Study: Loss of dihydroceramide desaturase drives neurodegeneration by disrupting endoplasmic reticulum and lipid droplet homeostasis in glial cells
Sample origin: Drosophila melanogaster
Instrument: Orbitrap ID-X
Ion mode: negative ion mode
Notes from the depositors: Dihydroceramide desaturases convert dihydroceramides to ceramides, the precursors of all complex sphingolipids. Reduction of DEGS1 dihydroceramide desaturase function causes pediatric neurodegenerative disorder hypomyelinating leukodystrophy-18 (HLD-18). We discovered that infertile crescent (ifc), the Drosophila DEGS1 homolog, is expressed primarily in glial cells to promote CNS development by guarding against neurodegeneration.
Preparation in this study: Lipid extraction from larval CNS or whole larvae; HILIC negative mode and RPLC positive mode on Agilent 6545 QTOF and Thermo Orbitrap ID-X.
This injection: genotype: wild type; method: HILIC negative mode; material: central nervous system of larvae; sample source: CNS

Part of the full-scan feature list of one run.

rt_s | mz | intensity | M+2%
468 | 117.019 | 4.9e3 | -
468 | 76.970 | 4.9e3 | -
468 | 115.040 | 3.0e3 | -
468 | 100.040 | 2.9e3 | -
468 | 100.004 | 1.8e3 | -
470 | 83.025 | 2.3e4 | -
470 | 402.995 | 8.6e3 | -
470 | 162.982 | 3.9e3 | -
470 | 155.046 | 3.3e3 | -
470 | 186.965 | 3.3e3 | -
470 | 144.020 | 3.0e3 | -
470 | 107.050 | 2.5e3 | -
470 | 143.108 | 2.2e3 | -
470 | 104.035 | 1.9e3 | -
470 | 184.051 | 1.9e3 | -
470 | 170.036 | 1.9e3 | -
472 | 88.988 | 2.0e4 | -
472 | 157.052 | 1.1e4 | -
472 | 116.025 | 5.6e3 | -
472 | 125.900 | 5.1e3 | -
472 | 125.036 | 3.6e3 | -
472 | 132.057 | 2.8e3 | -
472 | 125.024 | 1.9e3 | -
474 | 173.495 | 4.6e3 | -
474 | 108.020 | 3.1e3 | -
474 | 87.045 | 2.9e3 | -
474 | 262.963 | 2.9e3 | -
474 | 166.957 | 2.6e3 | -
474 | 81.046 | 2.5e3 | -
474 | 169.098 | 2.3e3 | -
474 | 93.034 | 2.2e3 | -
474 | 194.869 | 2.2e3 | -
476 | 135.045 | 6.8e3 | -
476 | 142.051 | 5.6e3 | -
476 | 109.041 | 4.0e3 | -
476 | 107.934 | 3.6e3 | -
476 | 93.008 | 3.3e3 | -
476 | 262.953 | 3.2e3 | -
476 | 144.057 | 2.5e3 | -
476 | 153.030 | 2.2e3 | -
476 | 203.104 | 2.0e3 | -
477 | 91.030 | 2.5e4 | -
477 | 98.955 | 7.4e3 | -
477 | 116.934 | 3.3e3 | -
477 | 97.959 | 2.7e3 | -
477 | 216.919 | 2.6e3 | -
477 | 94.993 | 1.9e3 | -
479 | 118.942 | 1.3e4 | -
479 | 194.925 | 1.2e4 | -
479 | 216.910 | 9.4e3 | -
479 | 93.019 | 4.2e3 | -
479 | 98.965 | 4.2e3 | -
479 | 94.030 | 2.4e3 | -
481 | 96.969 | 1.5e4 | -
481 | 174.937 | 1.2e4 | -
481 | 194.937 | 1.1e4 | -
481 | 124.040 | 3.4e3 | -
481 | 351.039 | 3.0e3 | -
481 | 270.926 | 2.9e3 | -
481 | 127.897 | 2.4e3 | -
481 | 127.015 | 2.1e3 | -
483 | 184.983 | 1.6e4 | -
483 | 114.936 | 7.6e3 | -
483 | 274.981 | 5.2e3 | -
483 | 263.476 | 4.6e3 | -
483 | 120.056 | 3.2e3 | -
483 | 184.981 | 3.2e3 | -
483 | 93.035 | 2.8e3 | -
483 | 85.004 | 2.3e3 | -
485 | 91.030 | 2.5e4 | -
485 | 527.960 | 1.6e4 | 15
485 | 370.979 | 1.5e4 | -
485 | 426.023 | 5.4e3 | -
485 | 142.041 | 3.3e3 | -
485 | 108.020 | 3.2e3 | -
485 | 275.053 | 3.0e3 | -
485 | 304.935 | 2.8e3 | -
485 | 284.911 | 2.7e3 | -
485 | 144.020 | 2.4e3 | -
485 | 169.098 | 1.9e3 | -
485 | 105.019 | 1.8e3 | -
487 | 156.946 | 9.6e3 | -
487 | 226.942 | 9.2e3 | -
487 | 206.968 | 7.7e3 | -
487 | 109.041 | 4.7e3 | -
487 | 158.036 | 3.3e3 | -
487 | 129.019 | 3.3e3 | -
487 | 85.029 | 3.1e3 | -
487 | 155.046 | 2.9e3 | -
487 | 282.963 | 2.6e3 | -
487 | 86.025 | 2.5e3 | -
487 | 170.997 | 2.5e3 | -
487 | 98.967 | 2.5e3 | -
487 | 171.031 | 1.9e3 | -
487 | 143.071 | 1.9e3 | -
487 | 288.960 | 1.9e3 | -
489 | 114.936 | 7.4e3 | -
489 | 260.125 | 7.2e3 | -
489 | 159.031 | 6.4e3 | -
489 | 242.115 | 5.6e3 | -
